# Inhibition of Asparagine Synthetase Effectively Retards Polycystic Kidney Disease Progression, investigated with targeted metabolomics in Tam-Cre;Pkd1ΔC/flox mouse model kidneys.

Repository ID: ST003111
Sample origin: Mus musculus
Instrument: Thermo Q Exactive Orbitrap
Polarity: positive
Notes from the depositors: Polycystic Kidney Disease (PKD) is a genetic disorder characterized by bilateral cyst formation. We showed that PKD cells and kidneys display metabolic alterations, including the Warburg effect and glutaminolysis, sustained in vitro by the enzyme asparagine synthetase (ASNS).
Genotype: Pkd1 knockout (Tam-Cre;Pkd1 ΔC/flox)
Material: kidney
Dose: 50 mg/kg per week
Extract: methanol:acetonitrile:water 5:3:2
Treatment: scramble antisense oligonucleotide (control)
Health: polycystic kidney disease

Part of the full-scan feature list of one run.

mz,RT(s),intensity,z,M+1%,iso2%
188.092,52,2.2e5,-,-,-
169.061,52,2.0e5,-,-,-
407.043,52,2.0e5,-,-,-
139.050,52,1.9e5,-,-,-
186.112,52,1.8e5,-,-,-
442.976,52,1.6e5,-,-,-
213.123,52,1.5e5,-,-,-
290.135,52,1.5e5,-,-,-
436.985,52,1.5e5,-,-,-
220.129,52,1.5e5,-,-,-
246.953,52,1.4e5,-,-,-
393.983,52,1.4e5,-,-,-
219.966,52,1.4e5,-,-,-
145.513,52,1.4e5,-,-,-
441.978,52,1.2e5,-,-,-
262.998,52,1.1e5,-,-,-
292.959,52,1.1e5,-,-,-
206.102,52,1.1e5,-,-,-
328.983,52,1.0e5,-,-,-
245.077,52,1.0e5,-,-,-
374.108,52,9.8e4,-,-,-
158.045,52,9.7e4,-,-,-
261.145,52,9.6e4,-,-,-
228.098,52,9.3e4,-,-,-
291.951,52,9.1e4,-,-,-
388.109,52,9.1e4,-,-,-
238.074,52,8.8e4,-,-,-
345.093,52,8.8e4,-,-,-
294.118,52,8.7e4,-,-,-
200.092,52,8.6e4,-,-,-
240.109,52,8.6e4,-,-,-
450.987,52,8.2e4,-,-,-
159.076,52,8.1e4,-,-,-
165.055,53,1.9e6,1,10,5
130.050,53,1.5e6,1,5,-
271.140,53,9.3e5,1,15,-
267.134,53,8.9e5,1,14,-
153.041,53,6.3e5,-,-,-
114.055,53,5.2e5,-,-,-
208.064,53,4.8e5,-,-,-
